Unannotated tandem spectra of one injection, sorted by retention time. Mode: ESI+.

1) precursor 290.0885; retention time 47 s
{"productMz": [290.0926, 142.0149, 225.1133, 229.1264, 166.0896, 143.1161, 187.0275, 156.0306, 228.1189, 117.0729, 160.1016, 244.0841, 226.1117, 214.0800], "relInt": [100, 96, 85, 83, 54, 53, 49, 48, 48, 47, 47, 45, 44, 43]}

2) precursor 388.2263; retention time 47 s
{"productMz": [228.1209, 229.1225, 166.0819, 183.0973, 225.1073, 268.1711, 146.0548, 290.0349, 172.0569, 368.1564, 184.0996, 241.0476, 303.0472, 366.1391], "relInt": [100, 27, 15, 11, 9, 9, 8, 8, 8, 7, 7, 7, 7, 7]}

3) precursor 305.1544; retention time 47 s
{"productMz": [305.1578, 175.0741, 228.1231, 185.0540, 129.9822, 225.1138, 260.0574, 280.8704, 223.1111, 262.0659, 102.0517, 230.0510, 258.0413, 263.0237], "relInt": [100, 54, 47, 44, 43, 41, 40, 40, 39, 38, 36, 35, 35, 35]}

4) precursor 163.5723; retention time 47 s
{"productMz": [161.0709, 152.0625, 120.0766, 160.0235, 120.1049, 103.0772, 111.0244, 131.0394, 142.0514, 119.0798, 117.9575, 104.0149, 141.0593, 153.0887], "relInt": [100, 73, 67, 38, 37, 35, 32, 30, 30, 29, 29, 28, 28, 27]}

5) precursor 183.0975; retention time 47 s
{"productMz": [183.0981, 152.0629, 161.0689, 97.9693, 163.0666, 170.0604, 141.9540, 141.9686, 152.1470, 173.0399, 150.0577, 117.9769, 140.9954, 141.9595], "relInt": [100, 24, 19, 16, 13, 11, 10, 10, 10, 10, 10, 9, 9, 9]}

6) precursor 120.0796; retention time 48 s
{"productMz": [120.0797, 84.9588, 103.0552, 102.0431, 104.0553, 106.0360, 93.0640, 99.0160, 102.9660], "relInt": [100, 7, 6, 5, 5, 4, 4, 3, 1]}

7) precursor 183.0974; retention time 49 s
{"productMz": [183.0985, 152.0634, 141.9581, 161.0725, 159.9691, 97.9661, 110.0554, 174.0333, 170.1172, 141.0650, 99.9649, 139.9926, 165.0560, 136.0761], "relInt": [100, 36, 31, 26, 23, 21, 15, 13, 13, 13, 11, 11, 11, 11]}

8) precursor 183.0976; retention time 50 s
{"productMz": [183.0984, 97.9677, 161.0675, 159.9655, 152.0642, 165.0871, 126.9675, 141.9601, 129.0172, 137.0973, 142.9576, 173.1130, 101.0624, 99.9709], "relInt": [100, 23, 20, 19, 17, 15, 13, 11, 10, 10, 9, 9, 9, 9]}

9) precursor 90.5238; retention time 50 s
{"productMz": [79.0157, 88.0191, 88.1203, 86.0218], "relInt": [100, 93, 64, 21]}

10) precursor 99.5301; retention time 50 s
{"productMz": [88.0215, 97.0122, 78.9945, 96.0091, 88.0064, 91.0039], "relInt": [100, 59, 50, 47, 41, 33]}

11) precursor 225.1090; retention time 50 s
{"productMz": [225.1116, 184.9804, 166.0834, 218.0975, 214.0710, 157.1012, 121.0226, 216.0859, 133.1000, 169.0107, 177.1744, 90.0514, 143.9695, 211.0571], "relInt": [100, 14, 10, 9, 9, 9, 8, 8, 8, 8, 8, 8, 8, 8]}

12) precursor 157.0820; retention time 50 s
{"productMz": [157.0831, 112.0846, 147.0279, 142.0716, 133.0656, 98.9388, 141.0567, 89.9532, 133.9993, 121.0292, 140.0044, 149.9893, 98.0657, 139.0289], "relInt": [100, 17, 16, 15, 14, 11, 11, 9, 9, 8, 4, 4, 4, 2]}

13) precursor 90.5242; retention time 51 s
{"productMz": [88.0223, 79.0182, 89.0213, 88.0046, 84.9655], "relInt": [100, 84, 40, 39, 16]}

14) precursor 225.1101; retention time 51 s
{"productMz": [225.1119, 117.9820, 170.1148, 188.1294, 204.0414, 139.0477, 182.9827, 132.0529, 209.1216, 141.0994, 169.0289, 183.0963, 141.9612, 162.9623], "relInt": [100, 14, 14, 13, 12, 12, 12, 11, 11, 11, 11, 11, 10, 10]}

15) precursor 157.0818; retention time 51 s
{"productMz": [157.0838, 112.0874, 153.0960, 155.0472, 120.0220, 110.0743, 135.0728, 139.1088, 127.0603, 139.0712, 140.1152, 154.0777, 115.8936, 103.9398], "relInt": [100, 28, 19, 16, 15, 13, 13, 13, 13, 12, 11, 11, 10, 9]}

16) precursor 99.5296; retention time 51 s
{"productMz": [97.0291, 79.0176, 88.0232, 80.9989, 96.9182], "relInt": [100, 44, 44, 28, 12]}

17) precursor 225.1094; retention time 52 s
{"productMz": [225.1117, 167.0675, 139.9999, 160.0226, 206.0650, 207.1339, 166.0742, 143.9597, 142.9376, 144.1107, 214.0660, 183.0183, 202.9882, 188.1294], "relInt": [100, 11, 9, 9, 8, 7, 7, 6, 6, 6, 6, 6, 6, 6]}

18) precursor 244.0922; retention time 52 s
{"productMz": [244.0931, 185.0389, 196.0448, 205.0714, 222.1312, 195.1513, 201.1465, 203.0296, 207.1349, 167.0657, 187.1092, 203.1357, 203.9904, 143.1161], "relInt": [100, 93, 58, 56, 56, 55, 54, 53, 53, 52, 51, 51, 50, 50]}

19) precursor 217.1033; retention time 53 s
{"productMz": [217.1040, 199.0435, 182.0825, 143.9912, 208.0869, 174.9879, 109.0993, 123.1227, 128.1034, 180.0579, 206.0307, 199.0964, 196.0699, 125.0938], "relInt": [100, 16, 15, 15, 14, 14, 14, 14, 13, 13, 13, 13, 12, 12]}

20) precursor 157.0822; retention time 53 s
{"productMz": [157.0840, 112.0836, 110.0711, 81.0707, 137.0183, 100.9885, 97.0319, 106.9872, 138.0125, 145.0752, 76.0768, 146.0813, 121.0644, 139.0760], "relInt": [100, 12, 12, 8, 7, 7, 7, 6, 6, 6, 6, 5, 5, 5]}

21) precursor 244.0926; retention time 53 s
{"productMz": [184.1050, 225.1373, 223.0844, 180.0873, 209.7728, 221.1476, 88.0382, 170.1176, 151.1520, 95.0522, 225.1164, 160.0614, 176.9787, 117.0557], "relInt": [100, 87, 71, 63, 58, 54, 54, 54, 52, 51, 51, 47, 46, 43]}

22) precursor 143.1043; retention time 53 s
{"productMz": [141.0593, 125.0938, 97.0975, 137.1651, 84.9595, 125.9858, 85.0618, 103.0328, 98.0994, 120.0396, 126.0350, 134.0272, 101.0185, 126.0976], "relInt": [100, 82, 72, 63, 62, 61, 60, 60, 56, 56, 52, 51, 49, 47]}

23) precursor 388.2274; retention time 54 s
{"productMz": [228.1207, 229.1215, 183.1001, 227.0465, 302.0815, 231.1191, 133.0865, 205.1005, 285.1210, 227.9981, 288.0894, 167.1069, 226.1178, 226.0669], "relInt": [100, 22, 20, 8, 8, 8, 8, 7, 7, 7, 7, 7, 7, 6]}

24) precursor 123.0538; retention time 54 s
{"productMz": [123.0531, 77.8929, 82.0250, 95.0833, 79.0159, 91.0572, 90.8768, 109.0578, 91.1028, 79.0637], "relInt": [100, 14, 11, 9, 5, 5, 5, 4, 3, 2]}

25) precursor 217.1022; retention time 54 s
{"productMz": [217.1036, 209.1075, 100.9965, 112.9664, 180.0900, 193.0358, 157.0800, 170.9987, 162.9320, 153.1011, 156.1077, 199.1407, 197.0550, 99.9293], "relInt": [100, 13, 12, 12, 12, 12, 11, 11, 11, 11, 10, 10, 10, 10]}

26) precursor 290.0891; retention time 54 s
{"productMz": [225.1099, 290.0875, 160.0278, 142.0150, 280.1074, 232.0829, 268.1320, 277.0729, 262.0944, 112.0881, 179.0685, 202.1086, 179.9939, 245.0285], "relInt": [100, 67, 46, 39, 36, 31, 29, 27, 26, 24, 23, 23, 23, 23]}

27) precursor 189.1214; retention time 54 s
{"productMz": [146.0592, 170.0601, 143.1153, 96.0483, 131.0008, 169.0550, 132.1170, 170.1128, 171.1106, 131.9935, 149.9562, 144.0814, 177.0714, 86.0921], "relInt": [100, 55, 52, 43, 41, 41, 39, 39, 38, 36, 34, 32, 31, 30]}

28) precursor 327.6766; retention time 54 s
{"productMz": [225.1102, 183.0964, 262.1015, 199.0941, 166.0862, 120.0821, 206.1342, 277.1524, 188.1323, 184.1050, 217.1035, 285.2814, 267.2756, 302.9850], "relInt": [100, 43, 18, 16, 16, 16, 16, 16, 15, 15, 15, 15, 15, 15]}

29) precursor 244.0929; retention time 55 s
{"productMz": [236.0802, 123.0776, 99.0776, 166.0896, 219.1631, 155.0700, 167.1043, 221.1475, 224.0545, 179.0738, 225.0984, 213.0659, 227.1082, 199.0575], "relInt": [100, 80, 76, 74, 73, 72, 72, 70, 70, 69, 69, 63, 63, 60]}

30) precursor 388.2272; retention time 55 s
{"productMz": [228.1203, 229.1200, 184.0969, 234.0967, 230.1297, 277.0165, 214.0798, 224.0902, 331.1444, 340.8664, 205.0919, 214.8183, 255.1275, 221.0380], "relInt": [100, 25, 20, 9, 9, 9, 9, 9, 8, 8, 8, 7, 7, 7]}

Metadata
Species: Homo sapiens
Acquired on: maXis
Material: hand skin swab
Time: 4 months after first collection (Time2)
Extract: ethanol-water (1:1)
Method: maXis Impact, ESI positive
Project: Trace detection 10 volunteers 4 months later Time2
